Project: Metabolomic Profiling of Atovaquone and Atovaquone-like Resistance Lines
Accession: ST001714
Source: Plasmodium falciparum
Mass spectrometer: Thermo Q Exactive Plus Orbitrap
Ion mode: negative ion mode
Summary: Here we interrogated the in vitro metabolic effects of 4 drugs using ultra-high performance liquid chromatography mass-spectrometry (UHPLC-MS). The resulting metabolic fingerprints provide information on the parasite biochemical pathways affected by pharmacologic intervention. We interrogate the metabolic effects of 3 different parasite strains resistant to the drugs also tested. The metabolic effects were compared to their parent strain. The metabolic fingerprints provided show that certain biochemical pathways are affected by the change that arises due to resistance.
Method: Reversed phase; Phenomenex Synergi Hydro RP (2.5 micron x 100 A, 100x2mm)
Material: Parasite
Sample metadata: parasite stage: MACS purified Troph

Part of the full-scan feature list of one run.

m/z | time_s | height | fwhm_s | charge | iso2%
304.553 | 884 | 2.4e6 | 9 | 2 | -
610.113 | 885 | 4.0e6 | 6 | 1 | 8
360.130 | 889 | 1.5e6 | 7 | 1 | -
471.223 | 889 | 9.6e5 | 6 | 1 | -
457.245 | 889 | 6.1e6 | 6 | 1 | 6
443.229 | 889 | 2.9e6 | 6 | 1 | 3
473.239 | 889 | 9.8e5 | 5 | 1 | -
357.156 | 890 | 2.0e8 | 7 | 1 | 3
297.134 | 890 | 6.9e7 | 6 | 1 | 1
333.111 | 890 | 1.4e7 | 7 | 1 | 34
343.140 | 890 | 7.9e6 | 8 | 1 | 1
175.097 | 890 | 6.3e6 | 8 | 1 | 1
385.187 | 890 | 5.0e6 | 7 | 1 | 2
603.261 | 890 | 1.9e6 | 5 | 1 | -
123.618 | 890 | 1.8e6 | 7 | - | -
439.159 | 890 | 1.0e6 | 9 | 1 | -
595.276 | 890 | 1.0e6 | 5 | 1 | 7
655.298 | 890 | 8.2e5 | 5 | 1 | 7
401.182 | 890 | 7.5e5 | 6 | 1 | -
171.066 | 892 | 6.3e6 | 6 | 1 | 1
395.111 | 892 | 1.0e6 | 9 | 1 | -
127.076 | 892 | 9.0e5 | 8 | - | -
389.556 | 893 | 1.0e6 | 6 | 2 | -
481.977 | 895 | 6.9e6 | 8 | 1 | 3
465.982 | 895 | 1.4e6 | 7 | 1 | 3
170.082 | 896 | 7.4e6 | 6 | 1 | -
156.103 | 896 | 1.7e6 | 31 | 1 | -
187.098 | 896 | 1.2e6 | 8 | 1 | -
579.027 | 896 | 1.0e6 | 6 | 1 | 5
130.944 | 898 | 1.4e6 | 31 | - | -
115.921 | 898 | 1.2e6 | 31 | - | -
286.934 | 898 | 3.6e6 | 8 | - | -
116.929 | 898 | 9.9e5 | 10 | - | -
162.982 | 898 | 8.9e5 | 6 | - | -
159.066 | 898 | 8.1e5 | 11 | 1 | -
133.014 | 898 | 7.6e5 | 49 | 1 | -
530.911 | 899 | 1.7e7 | 7 | 1 | 4
552.893 | 899 | 1.1e6 | 7 | 1 | -
264.952 | 900 | 2.2e8 | 9 | 1 | 2
166.975 | 900 | 4.6e6 | 9 | 1 | 1
185.082 | 900 | 1.4e6 | 6 | 1 | -
297.134 | 902 | 7.5e7 | 9 | 1 | 1
595.276 | 902 | 3.6e6 | 6 | 1 | 7
359.161 | 902 | 1.3e6 | 9 | 1 | -
563.094 | 902 | 8.9e5 | 7 | 1 | 4
163.061 | 903 | 1.1e6 | 8 | 1 | -
244.155 | 904 | 2.6e6 | 9 | 1 | -
542.297 | 904 | 8.0e5 | 7 | 1 | -
388.945 | 905 | 2.4e6 | 8 | 1 | 3
390.048 | 905 | 2.0e6 | 5 | 2 | -
748.921 | 905 | 1.5e6 | 5 | 1 | 7
539.118 | 905 | 9.6e5 | 5 | 2 | -
484.966 | 906 | 1.6e6 | 8 | - | -
504.943 | 906 | 8.1e5 | 7 | - | -
744.084 | 906 | 7.5e5 | 7 | 1 | 6
246.941 | 907 | 1.5e6 | 7 | 1 | -
482.961 | 908 | 4.9e7 | 8 | 1 | -
402.995 | 908 | 2.8e6 | 7 | 1 | 4
345.133 | 908 | 1.4e6 | 13 | 1 | -
521.983 | 909 | 4.3e6 | 9 | 1 | 3
360.130 | 909 | 1.7e6 | 14 | 1 | -
771.948 | 909 | 9.9e5 | 6 | 1 | 6
154.124 | 909 | 1.1e6 | 8 | 1 | -
989.957 | 909 | 8.1e5 | 5 | 1 | 8
426.022 | 910 | 2.2e6 | 13 | 1 | -
252.491 | 910 | 7.6e5 | 15 | - | -
505.988 | 913 | 7.4e7 | 13 | 1 | 3
480.982 | 913 | 5.7e6 | 9 | 1 | -
264.137 | 915 | 8.1e5 | 11 | 1 | 32
157.087 | 919 | 1.2e6 | 19 | 1 | -
145.087 | 919 | 4.4e6 | 17 | 1 | 1
288.182 | 919 | 3.4e6 | 11 | 1 | -
527.970 | 919 | 1.7e6 | 22 | 1 | -
274.166 | 919 | 1.4e6 | 11 | 1 | -
174.113 | 919 | 1.1e6 | 9 | 1 | -
228.160 | 920 | 1.3e6 | 15 | 1 | -
200.129 | 920 | 7.8e5 | 8 | 1 | -
186.114 | 921 | 1.3e6 | 8 | 1 | -
489.994 | 922 | 1.4e6 | 12 | - | -
198.114 | 922 | 1.1e6 | 8 | 1 | -
373.151 | 922 | 1.0e6 | 8 | 1 | -
313.129 | 922 | 8.1e5 | 7 | 1 | -
275.069 | 922 | 2.5e6 | 6 | 1 | -
155.071 | 923 | 1.2e6 | 16 | 1 | -
214.181 | 923 | 2.7e6 | 15 | 1 | -
187.098 | 925 | 2.2e6 | 8 | 1 | -
286.239 | 929 | 1.3e7 | 7 | 1 | 1
141.017 | 929 | 3.6e6 | 13 | 1 | 1
187.007 | 930 | 9.7e5 | 4 | 1 | 5
272.114 | 931 | 9.2e5 | 5 | 1 | -
297.134 | 936 | 2.2e7 | 7 | - | -
357.156 | 936 | 2.0e7 | 7 | 1 | -
603.262 | 936 | 2.3e6 | 6 | 1 | 7
457.245 | 936 | 8.3e5 | 7 | 1 | -
298.137 | 938 | 3.8e6 | 7 | 1 | 1
333.111 | 938 | 2.4e6 | 8 | - | -
343.140 | 938 | 1.4e6 | 7 | 1 | 2
388.271 | 949 | 7.7e5 | 11 | 1 | 2
319.213 | 952 | 4.5e6 | 8 | 1 | 1
286.239 | 964 | 2.3e6 | 10 | 1 | 1
357.313 | 964 | 1.7e6 | 16 | 1 | 2
634.322 | 969 | 1.4e6 | 8 | 1 | 7
318.154 | 980 | 8.1e5 | 9 | 1 | 2
892.407 | 984 | 8.0e5 | 8 | 1 | 12
445.700 | 985 | 1.1e6 | 8 | 2 | -
286.239 | 995 | 2.7e6 | 10 | 1 | 1
406.279 | 998 | 1.1e6 | 22 | 1 | 2
300.254 | 998 | 2.2e7 | 10 | 1 | 2
459.381 | 999 | 8.8e5 | 8 | 1 | 4
317.244 | 1000 | 1.9e6 | 9 | 1 | -
529.422 | 1003 | 9.9e5 | 8 | 1 | 5
288.182 | 1004 | 7.3e6 | 11 | 1 | 1
270.244 | 1011 | 4.7e6 | 14 | 1 | -
284.223 | 1011 | 1.7e6 | 9 | 1 | 1
359.292 | 1011 | 8.0e5 | 11 | 1 | 2
272.187 | 1015 | 1.2e6 | 9 | 1 | 1
294.133 | 1020 | 8.0e5 | 9 | 1 | -
318.154 | 1021 | 8.5e5 | 9 | 1 | 3
353.049 | 1022 | 8.2e6 | 7 | 1 | 4
399.323 | 1024 | 1.8e6 | 12 | 1 | -
254.140 | 1031 | 3.1e6 | 7 | 1 | 1
353.281 | 1031 | 1.5e6 | 9 | 1 | 2
275.026 | 1031 | 2.6e7 | 6 | 1 | 36
551.060 | 1031 | 1.3e6 | 5 | 1 | 68
401.339 | 1033 | 1.1e6 | 11 | 1 | 3
274.203 | 1035 | 1.7e6 | 12 | 1 | 1
270.244 | 1037 | 3.1e6 | 8 | 1 | 1
253.156 | 1043 | 1.4e6 | 7 | 1 | -
469.292 | 1044 | 2.6e6 | 6 | 1 | 3
441.334 | 1044 | 9.1e5 | 8 | 1 | -
385.271 | 1044 | 8.3e5 | 10 | 1 | -
308.148 | 1045 | 3.0e6 | 11 | 1 | 1
475.279 | 1045 | 8.6e6 | 6 | 1 | 4
300.254 | 1045 | 6.2e6 | 10 | 1 | 1
332.170 | 1045 | 2.1e6 | 17 | - | -
436.319 | 1045 | 1.4e6 | 7 | 1 | 3
453.297 | 1046 | 4.5e7 | 6 | 1 | 4
455.312 | 1046 | 1.3e6 | 8 | 1 | 5
331.173 | 1049 | 9.7e5 | 16 | 1 | 26
340.213 | 1053 | 1.0e6 | 9 | 1 | 2
401.339 | 1056 | 1.1e6 | 11 | 1 | 3
282.208 | 1059 | 2.3e6 | 7 | 1 | 1
342.229 | 1059 | 9.2e5 | 8 | 1 | -
300.254 | 1063 | 1.7e7 | 8 | 1 | 1
298.203 | 1063 | 1.8e6 | 7 | 1 | -
343.260 | 1063 | 1.3e6 | 11 | 1 | 1
406.279 | 1063 | 1.1e6 | 6 | 1 | 3
353.281 | 1063 | 1.0e6 | 10 | 1 | -
266.176 | 1066 | 8.1e5 | 7 | 1 | -
289.213 | 1066 | 7.7e5 | 8 | 1 | -
284.259 | 1067 | 3.9e7 | 8 | 1 | 1
346.277 | 1067 | 4.3e6 | 8 | 1 | 9
569.526 | 1067 | 1.1e6 | 5 | 1 | 7
366.263 | 1067 | 1.1e6 | 9 | 1 | -
390.284 | 1067 | 1.0e6 | 8 | 1 | -
345.281 | 1067 | 9.8e5 | 8 | - | -
288.181 | 1071 | 7.3e6 | 6 | 1 | 1
513.427 | 1071 | 1.8e6 | 5 | 1 | 6
428.313 | 1071 | 1.0e6 | 8 | 1 | 3
340.213 | 1072 | 2.1e6 | 6 | 1 | 2
455.312 | 1074 | 2.6e6 | 7 | 1 | 4
450.298 | 1074 | 9.0e5 | 7 | 1 | -
469.328 | 1075 | 1.8e6 | 6 | 1 | 3
507.344 | 1075 | 9.7e5 | 6 | 1 | 4
453.297 | 1077 | 6.5e7 | 6 | 1 | 4
475.279 | 1077 | 9.6e6 | 6 | 1 | 4
308.148 | 1077 | 2.0e6 | 11 | 1 | -
724.414 | 1077 | 8.3e5 | 7 | 1 | 9
468.308 | 1078 | 7.5e5 | 6 | 1 | 4
258.171 | 1079 | 2.1e6 | 6 | 1 | -
443.314 | 1079 | 1.3e6 | 8 | 1 | 3
258.135 | 1079 | 9.9e5 | 6 | 1 | -
332.170 | 1082 | 1.9e6 | 15 | 1 | -
346.277 | 1082 | 1.0e6 | 8 | 1 | 5
331.173 | 1082 | 9.3e5 | 15 | 1 | 26
264.197 | 1083 | 9.1e5 | 7 | 1 | -
441.334 | 1085 | 1.1e6 | 7 | 1 | 3
274.203 | 1085 | 1.9e6 | 7 | 1 | -
302.197 | 1086 | 7.9e5 | 8 | 1 | -
467.313 | 1087 | 1.2e6 | 5 | 1 | -
300.255 | 1088 | 1.6e6 | 31 | 1 | 2
270.171 | 1088 | 2.4e6 | 7 | 1 | -
451.319 | 1089 | 7.6e5 | 5 | 1 | 3
282.171 | 1093 | 1.2e6 | 15 | 1 | -
311.198 | 1093 | 3.4e6 | 7 | 1 | 1
453.298 | 1094 | 3.5e6 | 5 | 1 | 3
437.303 | 1094 | 1.7e6 | 10 | 1 | 3
475.279 | 1094 | 9.2e5 | 6 | 1 | 3
268.192 | 1096 | 1.0e6 | 9 | 1 | -
298.202 | 1097 | 7.7e6 | 7 | 1 | 1
470.324 | 1097 | 8.5e5 | 6 | 1 | 6
258.171 | 1098 | 1.0e6 | 7 | 1 | -
268.156 | 1099 | 1.1e6 | 7 | 1 | -
367.297 | 1100 | 1.0e6 | 14 | 1 | 3
256.156 | 1104 | 8.6e5 | 10 | 1 | -
280.192 | 1106 | 1.4e6 | 8 | 1 | -
312.218 | 1107 | 1.3e6 | 7 | 1 | -
399.323 | 1112 | 1.7e6 | 11 | 1 | 3
342.302 | 1112 | 1.3e6 | 7 | 1 | -
413.303 | 1112 | 8.6e5 | 7 | 1 | -
